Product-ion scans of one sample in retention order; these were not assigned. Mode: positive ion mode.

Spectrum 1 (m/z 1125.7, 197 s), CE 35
abundant (40-100%):
1067.6 / 1066.7
less abundant (10-40%):
1107.7 / 1106.6 / 1065.9
low abundance (0-10%):
1097.7 / 1096.6 / 1063.8 / 1062.7 / 1039.7 / 1038.6 / 996.7 / 995.6 / 949.5 / 899.6 / 865.5 / 864.5 / 863.6

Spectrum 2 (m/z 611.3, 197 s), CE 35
abundant (40-100%):
449.3 / 448.2 / 398.2
less abundant (10-40%):
579.4 / 578.3 / 450.2 / 437.3 / 399.3 / 397.2 / 366.3 / 195.1
low abundance (0-10%):
593.3 / 436.2 / 369.2 / 368.2 / 365.2 / 236.1 / 196.1

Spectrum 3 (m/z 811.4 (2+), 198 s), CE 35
abundant (40-100%):
736.7
less abundant (10-40%):
1165.6 / 1164.6 / 788.6 / 737.5 / 681.0 / 680.4 / 679.8 / 666.1
low abundance (0-10%):
1222.6 / 1166.6 / 1066.6 / 1065.6 / 801.8 / 793.3 / 787.9 / 723.1 / 722.4

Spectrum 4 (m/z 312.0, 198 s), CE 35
abundant (40-100%):
284.1 / 270.0 / 246.0
less abundant (10-40%):
283.3 / 248.1 / 247.1 / 204.0
low abundance (0-10%):
249.2 / 245.3 / 242.1 / 227.1 / 211.1 / 210.1 / 209.1 / 208.1 / 206.1 / 179.1 / 177.0

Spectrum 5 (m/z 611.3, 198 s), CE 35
abundant (40-100%):
449.3 / 448.3 / 398.3 / 397.3
less abundant (10-40%):
578.3 / 450.2 / 437.2 / 399.3 / 366.3 / 195.1
low abundance (0-10%):
593.2 / 579.3 / 436.2 / 369.3 / 368.2 / 365.3 / 236.2 / 196.2

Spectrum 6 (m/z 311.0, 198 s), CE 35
abundant (40-100%):
283.0 / 247.1
less abundant (10-40%):
282.0 / 269.1 / 268.0 / 246.2 / 245.1 / 205.1 / 204.0
low abundance (0-10%):
248.1 / 244.0 / 211.1 / 210.1 / 209.0 / 203.0 / 202.1 / 178.0 / 177.1

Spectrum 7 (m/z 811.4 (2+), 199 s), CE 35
abundant (40-100%):
736.6 / 680.1
less abundant (10-40%):
1165.6 / 1164.5 / 788.2 / 737.5 / 722.9
low abundance (0-10%):
1222.6 / 1221.6 / 1066.6 / 1065.6 / 801.8 / 794.0 / 793.2 / 727.8 / 681.0 / 666.6 / 665.9

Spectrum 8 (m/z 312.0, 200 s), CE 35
abundant (40-100%):
284.0 / 269.9 / 246.0
less abundant (10-40%):
283.0 / 248.0 / 247.0 / 204.0
low abundance (0-10%):
267.9 / 249.1 / 245.0 / 242.1 / 211.2 / 210.1 / 209.1 / 206.0 / 205.0 / 179.1 / 177.1

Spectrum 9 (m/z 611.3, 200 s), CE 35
abundant (40-100%):
449.2 / 398.2
less abundant (10-40%):
579.3 / 578.3 / 450.2 / 448.2 / 437.2 / 436.3 / 399.3 / 397.2 / 369.2 / 366.2 / 195.1
low abundance (0-10%):
368.2 / 367.2 / 365.3 / 236.1 / 196.2

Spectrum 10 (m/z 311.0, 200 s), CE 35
abundant (40-100%):
283.0 / 282.0 / 247.0
less abundant (10-40%):
268.9 / 268.0 / 246.0 / 245.1 / 244.1 / 205.1 / 204.0
low abundance (0-10%):
248.1 / 211.2 / 210.1 / 209.1 / 203.1 / 202.0 / 178.1 / 177.1

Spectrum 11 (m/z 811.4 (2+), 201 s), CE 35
abundant (40-100%):
736.6 / 680.1
less abundant (10-40%):
1165.6 / 1164.6 / 788.2 / 737.4 / 722.7
low abundance (0-10%):
1222.6 / 1221.6 / 1066.5 / 1065.5 / 994.4 / 801.8 / 793.5 / 728.1 / 680.9 / 666.4 / 665.8

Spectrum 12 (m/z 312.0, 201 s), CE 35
abundant (40-100%):
284.0 / 269.9 / 246.1
less abundant (10-40%):
283.1 / 248.1 / 247.1 / 206.0 / 204.0
low abundance (0-10%):
269.1 / 249.1 / 245.2 / 242.0 / 211.1 / 210.1 / 209.2 / 205.1 / 179.1 / 177.0

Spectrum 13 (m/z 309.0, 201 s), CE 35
abundant (40-100%):
281.1 / 280.1 / 245.0 / 244.0
less abundant (10-40%):
266.9 / 266.0 / 246.2 / 209.2 / 203.0 / 202.0
low abundance (0-10%):
282.0 / 239.0 / 217.2 / 210.2 / 208.3 / 181.1 / 176.0 / 175.0

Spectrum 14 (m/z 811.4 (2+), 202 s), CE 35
abundant (40-100%):
736.6 / 680.1
less abundant (10-40%):
1165.6 / 1164.5 / 788.2 / 737.5 / 722.6
low abundance (0-10%):
1222.7 / 1221.7 / 1066.5 / 1065.5 / 994.5 / 801.7 / 793.7 / 792.8 / 680.9 / 667.0 / 666.1

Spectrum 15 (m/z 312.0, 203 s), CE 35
abundant (40-100%):
284.1 / 269.9 / 246.0
less abundant (10-40%):
283.1 / 248.1 / 247.1 / 204.0
low abundance (0-10%):
249.1 / 245.1 / 242.0 / 227.0 / 211.1 / 210.1 / 209.2 / 206.1 / 205.2 / 179.1 / 177.0

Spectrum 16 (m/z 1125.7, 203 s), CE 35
abundant (40-100%):
1067.6 / 1066.6
less abundant (10-40%):
1107.8 / 1106.7
low abundance (0-10%):
1097.8 / 1096.6 / 1062.8 / 1039.7 / 1038.6 / 996.7 / 995.6 / 994.7 / 949.7 / 899.4 / 864.5

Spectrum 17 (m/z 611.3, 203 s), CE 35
abundant (40-100%):
449.2 / 448.2 / 398.3 / 397.3
less abundant (10-40%):
578.3 / 450.2 / 437.2 / 399.3 / 366.2 / 195.1
low abundance (0-10%):
593.3 / 579.3 / 436.2 / 369.2 / 368.3 / 367.3 / 365.3 / 236.2

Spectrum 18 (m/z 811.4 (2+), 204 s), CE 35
abundant (40-100%):
736.6
less abundant (10-40%):
1165.6 / 1164.6 / 788.2 / 737.5 / 680.5 / 679.8 / 666.1
low abundance (0-10%):
1222.7 / 1221.7 / 1066.5 / 1065.5 / 994.5 / 801.7 / 793.7 / 728.1 / 723.1 / 722.4

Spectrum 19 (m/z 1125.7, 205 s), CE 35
abundant (40-100%):
1067.6 / 1066.7
less abundant (10-40%):
1107.7 / 1106.6 / 1066.1
low abundance (0-10%):
1097.7 / 1096.6 / 1062.9 / 1039.7 / 1038.8 / 996.7 / 995.7 / 994.9 / 949.6 / 899.6 / 882.5 / 865.5 / 864.6

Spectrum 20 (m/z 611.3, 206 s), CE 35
abundant (40-100%):
450.2 / 449.3 / 448.4 / 399.3 / 398.3 / 397.3
less abundant (10-40%):
579.4 / 578.3 / 437.2 / 366.3 / 195.1
low abundance (0-10%):
438.2 / 436.2 / 369.3 / 367.3 / 365.3 / 236.3 / 196.1

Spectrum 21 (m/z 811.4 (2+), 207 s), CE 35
abundant (40-100%):
736.8 / 680.3
less abundant (10-40%):
1165.6 / 1164.6 / 788.3 / 737.5
low abundance (0-10%):
1223.6 / 1222.6 / 1221.6 / 1166.6 / 1066.6 / 1065.5 / 801.8 / 794.0 / 789.0 / 727.8 / 722.8 / 666.3

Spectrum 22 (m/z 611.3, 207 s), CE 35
abundant (40-100%):
449.2 / 398.2 / 397.3
less abundant (10-40%):
578.3 / 450.2 / 448.2 / 437.1 / 399.3 / 366.3 / 195.1
low abundance (0-10%):
593.3 / 579.3 / 436.2 / 369.2 / 368.3 / 365.3 / 236.3 / 196.1

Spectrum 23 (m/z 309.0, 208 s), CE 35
abundant (40-100%):
281.1 / 280.0 / 245.1 / 244.1
less abundant (10-40%):
267.0 / 266.0 / 209.2 / 203.0 / 202.1
low abundance (0-10%):
246.2 / 238.0 / 223.1 / 210.1 / 208.2 / 181.1 / 180.2 / 176.0 / 175.0

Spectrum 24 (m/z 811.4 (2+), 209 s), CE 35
abundant (40-100%):
737.0 / 736.3 / 680.5 / 679.8
less abundant (10-40%):
1165.6 / 1164.5 / 1065.5 / 793.6 / 788.2 / 722.7 / 666.1
low abundance (0-10%):
1222.5 / 1221.6 / 1166.6 / 1066.5 / 994.4 / 801.7 / 727.9

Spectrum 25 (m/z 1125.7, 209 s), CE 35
abundant (40-100%):
1067.6 / 1066.7
less abundant (10-40%):
1107.7 / 1106.7 / 1065.9
low abundance (0-10%):
1097.8 / 1096.6 / 1063.6 / 1062.8 / 1039.7 / 1038.7 / 996.6 / 995.6 / 949.7 / 899.5 / 882.6 / 865.6 / 864.6

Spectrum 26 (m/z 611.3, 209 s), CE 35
abundant (40-100%):
449.2 / 448.2 / 398.3 / 397.3
less abundant (10-40%):
578.3 / 450.3 / 437.2 / 399.3 / 366.3 / 195.2
low abundance (0-10%):
593.3 / 579.2 / 436.2 / 369.2 / 368.2 / 365.3 / 236.2 / 196.2

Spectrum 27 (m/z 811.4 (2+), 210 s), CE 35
abundant (40-100%):
736.6 / 680.1
less abundant (10-40%):
1164.6 / 788.1 / 737.4 / 722.7 / 666.1
low abundance (0-10%):
1222.6 / 1221.6 / 1166.6 / 1165.6 / 1066.5 / 1065.5 / 994.5 / 802.2 / 793.5 / 789.0 / 681.0

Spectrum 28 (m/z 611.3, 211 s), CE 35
abundant (40-100%):
449.2 / 448.2 / 398.3 / 397.3
less abundant (10-40%):
578.3 / 450.2 / 437.2 / 399.3 / 366.2 / 195.2
low abundance (0-10%):
579.3 / 436.2 / 369.3 / 368.3 / 365.3 / 237.3 / 236.2 / 196.2

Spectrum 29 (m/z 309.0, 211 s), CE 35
abundant (40-100%):
281.1 / 280.1 / 245.0 / 244.0
less abundant (10-40%):
266.9 / 266.0 / 246.2 / 209.1 / 203.1 / 202.0
low abundance (0-10%):
239.0 / 237.9 / 223.1 / 210.2 / 208.1 / 181.2 / 176.0 / 175.2

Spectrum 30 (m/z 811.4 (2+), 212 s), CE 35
abundant (40-100%):
736.6 / 680.1
less abundant (10-40%):
1165.6 / 1164.6 / 788.6 / 737.5 / 722.6 / 666.1
low abundance (0-10%):
1222.7 / 1221.6 / 1166.6 / 1066.6 / 1065.6 / 801.8 / 794.0 / 793.2 / 787.9 / 681.0

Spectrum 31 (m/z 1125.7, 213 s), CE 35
abundant (40-100%):
1067.7 / 1066.7
less abundant (10-40%):
1107.7 / 1106.6 / 1066.0
low abundance (0-10%):
1097.6 / 1096.6 / 1063.7 / 1062.8 / 1039.7 / 1038.8 / 996.6 / 995.6 / 949.7 / 899.5 / 882.5 / 865.5 / 864.6

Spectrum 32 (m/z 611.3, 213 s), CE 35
abundant (40-100%):
449.2 / 448.2 / 398.3 / 397.3
less abundant (10-40%):
578.3 / 450.2 / 437.2 / 399.3 / 366.3 / 195.1
low abundance (0-10%):
593.3 / 579.4 / 436.3 / 369.2 / 368.2 / 365.3 / 236.2 / 196.2

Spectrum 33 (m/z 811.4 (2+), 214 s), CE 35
abundant (40-100%):
736.6 / 680.1
less abundant (10-40%):
1164.6 / 788.1 / 737.5
low abundance (0-10%):
1221.6 / 1165.6 / 1066.6 / 1065.5 / 801.7 / 794.1 / 793.1 / 727.7 / 723.2 / 722.4 / 681.1 / 666.5 / 665.8

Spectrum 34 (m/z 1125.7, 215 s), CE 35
abundant (40-100%):
1067.7 / 1066.7
less abundant (10-40%):
1107.6 / 1106.6 / 1066.0
low abundance (0-10%):
1097.8 / 1096.6 / 1068.5 / 1062.8 / 1039.6 / 1038.7 / 996.7 / 995.7 / 994.8 / 949.6 / 899.6 / 865.6 / 864.5

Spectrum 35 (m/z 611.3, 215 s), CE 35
abundant (40-100%):
449.2 / 448.2 / 398.3
less abundant (10-40%):
578.2 / 450.2 / 437.2 / 399.3 / 397.3 / 366.2 / 195.1
low abundance (0-10%):
593.2 / 579.3 / 436.3 / 369.2 / 368.3 / 365.3 / 236.3 / 196.2

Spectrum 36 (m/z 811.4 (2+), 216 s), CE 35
abundant (40-100%):
736.6 / 680.5
less abundant (10-40%):
1165.5 / 793.6 / 788.3 / 737.5 / 679.8 / 666.2
low abundance (0-10%):
1222.6 / 1221.6 / 1164.5 / 1066.5 / 1065.4 / 801.9 / 789.1 / 727.8 / 722.7 / 667.0

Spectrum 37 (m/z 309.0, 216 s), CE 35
abundant (40-100%):
281.0 / 267.0 / 245.0
less abundant (10-40%):
280.2 / 265.9 / 246.1 / 244.2 / 203.0 / 202.1
low abundance (0-10%):
239.2 / 223.9 / 223.1 / 210.1 / 209.1 / 208.1 / 181.0 / 176.1 / 175.0

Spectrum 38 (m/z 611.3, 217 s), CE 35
abundant (40-100%):
449.2 / 448.3 / 398.3 / 397.2
less abundant (10-40%):
578.3 / 450.3 / 437.2 / 399.3 / 369.2 / 366.2 / 195.1
low abundance (0-10%):
593.2 / 579.2 / 436.3 / 368.2 / 365.4 / 236.2 / 196.1

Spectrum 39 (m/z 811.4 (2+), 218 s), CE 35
abundant (40-100%):
737.0 / 736.4 / 680.1
less abundant (10-40%):
1221.7 / 1165.6 / 1164.6 / 1065.5 / 793.6 / 788.1 / 722.7 / 680.9 / 666.1
low abundance (0-10%):
1222.6 / 1166.7 / 1066.6 / 801.9 / 789.0 / 728.2

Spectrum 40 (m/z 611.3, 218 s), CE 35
abundant (40-100%):
449.2 / 448.2 / 398.3
less abundant (10-40%):
578.2 / 450.2 / 437.2 / 399.3 / 397.2 / 195.1
low abundance (0-10%):
593.3 / 579.3 / 436.2 / 369.2 / 368.2 / 366.2 / 365.2 / 236.1 / 196.1

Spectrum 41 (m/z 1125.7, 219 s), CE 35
abundant (40-100%):
1067.7 / 1066.6
less abundant (10-40%):
1107.7 / 1106.6
low abundance (0-10%):
1097.7 / 1096.6 / 1063.8 / 1062.9 / 1039.7 / 1038.8 / 996.6 / 995.6 / 994.4 / 900.7 / 899.6 / 865.7 / 864.6 / 863.7

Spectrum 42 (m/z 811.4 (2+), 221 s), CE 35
abundant (40-100%):
736.6 / 680.1
less abundant (10-40%):
1164.5 / 788.6 / 787.9 / 737.5
low abundance (0-10%):
1222.6 / 1221.6 / 1165.6 / 1066.6 / 1065.5 / 793.2 / 727.7 / 723.1 / 722.4 / 680.9 / 666.6 / 665.8

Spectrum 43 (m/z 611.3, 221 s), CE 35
abundant (40-100%):
449.3 / 398.3 / 397.3
less abundant (10-40%):
579.4 / 578.5 / 450.2 / 448.3 / 399.3 / 195.1
low abundance (0-10%):
593.3 / 577.9 / 437.2 / 436.2 / 369.2 / 366.3 / 365.2 / 236.2 / 196.2

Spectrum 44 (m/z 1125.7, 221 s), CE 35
abundant (40-100%):
1067.7 / 1066.6
less abundant (10-40%):
1107.7 / 1106.7
low abundance (0-10%):
1097.7 / 1096.8 / 1063.7 / 1062.7 / 1039.6 / 1038.6 / 996.6 / 995.6 / 949.8 / 899.7 / 865.6 / 864.5

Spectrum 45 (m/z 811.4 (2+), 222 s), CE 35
abundant (40-100%):
736.6 / 680.1
less abundant (10-40%):
1165.6 / 1164.5 / 788.2 / 737.5 / 722.6
low abundance (0-10%):
1222.6 / 1221.6 / 1166.7 / 1065.5 / 801.9 / 794.1 / 793.2 / 728.0 / 723.5 / 681.0 / 666.1

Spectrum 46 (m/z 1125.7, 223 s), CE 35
abundant (40-100%):
1067.7 / 1066.7
less abundant (10-40%):
1107.7 / 1106.7 / 1065.9
low abundance (0-10%):
1097.7 / 1096.7 / 1063.9 / 1062.7 / 1039.7 / 1038.7 / 996.7 / 995.7 / 994.8 / 949.6 / 899.7 / 864.5

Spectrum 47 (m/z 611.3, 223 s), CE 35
abundant (40-100%):
449.2 / 448.2 / 398.3 / 397.3
less abundant (10-40%):
578.3 / 450.2 / 437.2 / 399.3 / 366.3 / 195.1
low abundance (0-10%):
593.3 / 579.3 / 436.2 / 369.2 / 368.3 / 365.2 / 236.2 / 196.2

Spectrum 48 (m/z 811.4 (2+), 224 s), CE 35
abundant (40-100%):
736.6
less abundant (10-40%):
1165.6 / 1164.5 / 788.1 / 737.4 / 722.7 / 680.5 / 679.8 / 666.1
low abundance (0-10%):
1222.6 / 1221.6 / 1166.6 / 1066.5 / 1065.4 / 801.8 / 793.4 / 788.9 / 727.8

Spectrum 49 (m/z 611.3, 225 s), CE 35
abundant (40-100%):
449.2 / 398.3 / 397.3
less abundant (10-40%):
578.3 / 450.2 / 448.2 / 437.2 / 399.3 / 369.3 / 366.2 / 195.1
low abundance (0-10%):
579.4 / 436.2 / 368.2 / 365.2 / 237.2 / 236.2 / 196.2

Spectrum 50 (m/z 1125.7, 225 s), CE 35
abundant (40-100%):
1067.6 / 1066.6
less abundant (10-40%):
1107.7 / 1106.6
low abundance (0-10%):
1097.7 / 1096.6 / 1063.8 / 1062.8 / 1039.6 / 1038.7 / 996.6 / 995.6 / 967.6 / 949.6 / 900.6 / 899.6 / 865.5 / 864.5

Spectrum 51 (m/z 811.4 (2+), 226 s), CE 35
abundant (40-100%):
737.0 / 736.3 / 680.1
less abundant (10-40%):
1165.5 / 1164.5 / 788.1 / 723.1 / 681.0 / 666.1
low abundance (0-10%):
1221.6 / 1166.6 / 1066.5 / 1065.5 / 794.0 / 793.2 / 788.9 / 727.8 / 722.4

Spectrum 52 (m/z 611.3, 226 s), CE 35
abundant (40-100%):
449.2 / 398.2
less abundant (10-40%):
578.3 / 450.3 / 448.2 / 437.2 / 399.2 / 397.2 / 366.2 / 195.1
low abundance (0-10%):
593.3 / 579.3 / 436.3 / 369.2 / 368.2 / 365.3 / 236.2 / 196.2

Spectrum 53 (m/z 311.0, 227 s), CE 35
abundant (40-100%):
283.0 / 282.0 / 247.1
less abundant (10-40%):
269.1 / 268.0 / 246.1 / 245.1 / 244.0 / 205.1 / 204.1
low abundance (0-10%):
248.1 / 210.1 / 209.1 / 203.0 / 202.0 / 178.0 / 177.1 / 176.2

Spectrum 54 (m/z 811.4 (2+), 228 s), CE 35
abundant (40-100%):
737.2 / 736.3 / 680.5
less abundant (10-40%):
1165.6 / 1164.6 / 793.3 / 788.6 / 787.9 / 723.0 / 722.4 / 679.8 / 666.1
low abundance (0-10%):
1222.6 / 1166.7 / 1066.5 / 1065.5 / 794.0 / 727.7

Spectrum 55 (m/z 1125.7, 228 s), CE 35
abundant (40-100%):
1067.7 / 1066.7
less abundant (10-40%):
1107.7 / 1106.7 / 1066.1
low abundance (0-10%):
1097.8 / 1096.7 / 1062.6 / 1039.7 / 1038.7 / 996.6 / 995.6 / 994.6 / 949.6 / 900.6 / 899.6 / 882.6 / 864.6

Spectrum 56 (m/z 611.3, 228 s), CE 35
abundant (40-100%):
449.2 / 448.3 / 398.3 / 397.3
less abundant (10-40%):
578.3 / 450.2 / 437.2 / 399.3 / 195.1
low abundance (0-10%):
593.3 / 579.3 / 436.3 / 369.3 / 366.2 / 365.2 / 237.2 / 236.2 / 196.2

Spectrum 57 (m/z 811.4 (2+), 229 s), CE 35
abundant (40-100%):
736.6 / 680.1
less abundant (10-40%):
1165.6 / 1164.5 / 788.2 / 737.4 / 666.2
low abundance (0-10%):
1222.6 / 1221.6 / 1066.5 / 1065.5 / 801.7 / 794.0 / 793.2 / 728.1 / 723.2 / 722.5 / 681.0

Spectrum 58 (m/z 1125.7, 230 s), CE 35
abundant (40-100%):
1067.6 / 1066.7
less abundant (10-40%):
1107.7 / 1106.7 / 1066.0
low abundance (0-10%):
1097.7 / 1096.7 / 1063.7 / 1062.7 / 1039.7 / 1038.7 / 996.6 / 995.7 / 994.7 / 900.5 / 899.6 / 865.6 / 864.7

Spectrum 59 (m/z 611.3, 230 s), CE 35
abundant (40-100%):
449.2 / 448.2 / 398.3 / 397.3
less abundant (10-40%):
578.2 / 450.3 / 437.2 / 399.2 / 366.3 / 195.1
low abundance (0-10%):
593.4 / 579.3 / 436.2 / 369.2 / 368.3 / 365.3 / 236.2 / 196.1

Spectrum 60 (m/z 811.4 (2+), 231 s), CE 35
abundant (40-100%):
736.6
less abundant (10-40%):
1165.6 / 1164.6 / 788.6 / 737.5 / 722.6 / 680.5 / 679.9 / 666.1
low abundance (0-10%):
1222.6 / 1221.6 / 1066.6 / 1065.5 / 994.4 / 801.8 / 794.1 / 793.2 / 787.9

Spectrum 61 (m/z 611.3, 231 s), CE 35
abundant (40-100%):
449.2 / 448.3 / 398.3 / 397.3
less abundant (10-40%):
578.2 / 450.3 / 437.2 / 399.2 / 366.2 / 195.1
low abundance (0-10%):
579.3 / 436.2 / 369.2 / 368.2 / 367.3 / 365.3 / 236.1 / 196.2

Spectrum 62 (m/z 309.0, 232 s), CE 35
abundant (40-100%):
281.0 / 245.1
less abundant (10-40%):
280.0 / 266.9 / 266.0 / 246.1 / 244.1 / 203.0 / 202.0
low abundance (0-10%):
239.2 / 223.9 / 223.0 / 217.0 / 210.1 / 209.1 / 181.2 / 176.1 / 175.0

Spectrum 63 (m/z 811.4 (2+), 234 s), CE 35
abundant (40-100%):
736.7 / 680.5
less abundant (10-40%):
1165.5 / 1164.5 / 788.6 / 737.6 / 723.2 / 679.9 / 666.5
low abundance (0-10%):
1222.7 / 1066.5 / 1065.5 / 995.5 / 802.3 / 793.6 / 787.9 / 722.4 / 665.8

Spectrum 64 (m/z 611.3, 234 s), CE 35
abundant (40-100%):
449.2 / 398.2
less abundant (10-40%):
579.3 / 578.3 / 450.2 / 448.2 / 437.1 / 436.2 / 399.3 / 397.2 / 366.2 / 195.1
low abundance (0-10%):
593.4 / 369.3 / 368.3 / 367.3 / 365.2 / 236.1

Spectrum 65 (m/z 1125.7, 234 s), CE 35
abundant (40-100%):
1067.6 / 1066.7
less abundant (10-40%):
1107.7 / 1106.6 / 1066.0
low abundance (0-10%):
1097.7 / 1096.5 / 1068.6 / 1063.8 / 1039.6 / 1038.6 / 996.7 / 995.6 / 994.8 / 900.6 / 899.5 / 865.4 / 864.6

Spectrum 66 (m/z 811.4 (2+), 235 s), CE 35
abundant (40-100%):
736.7 / 680.1
less abundant (10-40%):
1165.5 / 1164.6 / 793.7 / 788.1 / 737.4 / 722.7 / 680.9 / 666.6
low abundance (0-10%):
1222.7 / 1221.7 / 1166.5 / 1066.5 / 1065.5 / 801.8 / 789.1 / 665.7

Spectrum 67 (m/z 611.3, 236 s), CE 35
abundant (40-100%):
449.3 / 398.3
less abundant (10-40%):
579.3 / 578.3 / 450.2 / 448.3 / 437.2 / 399.3 / 397.3 / 366.3 / 195.2
low abundance (0-10%):
593.2 / 369.3 / 368.4 / 367.3 / 365.2 / 236.1 / 196.1

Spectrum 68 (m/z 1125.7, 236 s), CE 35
abundant (40-100%):
1067.7 / 1066.8
less abundant (10-40%):
1107.6 / 1106.6
low abundance (0-10%):
1097.6 / 1097.0 / 1068.7 / 1065.9 / 1063.8 / 1062.5 / 1039.6 / 1038.6 / 996.7 / 995.6 / 949.7 / 900.7 / 899.5 / 864.6

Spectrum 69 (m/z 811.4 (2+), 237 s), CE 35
abundant (40-100%):
736.6 / 680.1
less abundant (10-40%):
1165.6 / 1164.6 / 788.2 / 737.5 / 723.1 / 681.0 / 666.1
low abundance (0-10%):
1222.7 / 1221.6 / 1066.5 / 1065.5 / 802.1 / 793.9 / 793.2 / 789.0 / 722.4

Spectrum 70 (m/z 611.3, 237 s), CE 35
abundant (40-100%):
449.2 / 448.3 / 398.2
less abundant (10-40%):
578.3 / 450.2 / 437.2 / 399.2 / 397.3 / 366.2 / 195.2
low abundance (0-10%):
593.3 / 579.2 / 436.2 / 369.2 / 368.3 / 365.3 / 236.2 / 196.2

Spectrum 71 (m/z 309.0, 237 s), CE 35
abundant (40-100%):
281.0 / 280.1 / 245.1
less abundant (10-40%):
267.0 / 266.0 / 246.2 / 244.1 / 203.0 / 202.0
low abundance (0-10%):
238.0 / 223.0 / 216.1 / 210.1 / 209.1 / 208.1 / 181.1 / 176.1 / 175.1

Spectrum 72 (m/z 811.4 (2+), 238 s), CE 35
abundant (40-100%):
736.6 / 680.1
less abundant (10-40%):
1165.5 / 1164.5 / 788.1 / 737.5 / 722.7
low abundance (0-10%):
1222.6 / 1221.6 / 1066.6 / 1065.5 / 801.8 / 794.1 / 793.3 / 727.6 / 681.0 / 666.6 / 665.8

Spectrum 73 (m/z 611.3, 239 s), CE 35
abundant (40-100%):
449.3 / 448.3 / 398.3
less abundant (10-40%):
579.3 / 578.3 / 450.2 / 437.2 / 399.4 / 397.3 / 366.2 / 195.1
low abundance (0-10%):
593.3 / 436.2 / 369.2 / 368.3 / 365.2 / 236.2 / 196.1

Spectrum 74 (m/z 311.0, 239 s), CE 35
abundant (40-100%):
283.1 / 282.0 / 269.0 / 247.1
less abundant (10-40%):
267.9 / 248.2 / 246.1 / 245.0 / 244.0 / 205.1 / 204.0
low abundance (0-10%):
211.1 / 210.1 / 209.2 / 203.0 / 202.0 / 178.0 / 177.1

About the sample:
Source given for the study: Brassica oleracea var. capitata
Acquired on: LTQ-FT (Thermo Fisher Scientific)
Sample: organism: Brassica oleracea var. capitata; cultivar: Satsukiou; tissue: leaf
Dataset: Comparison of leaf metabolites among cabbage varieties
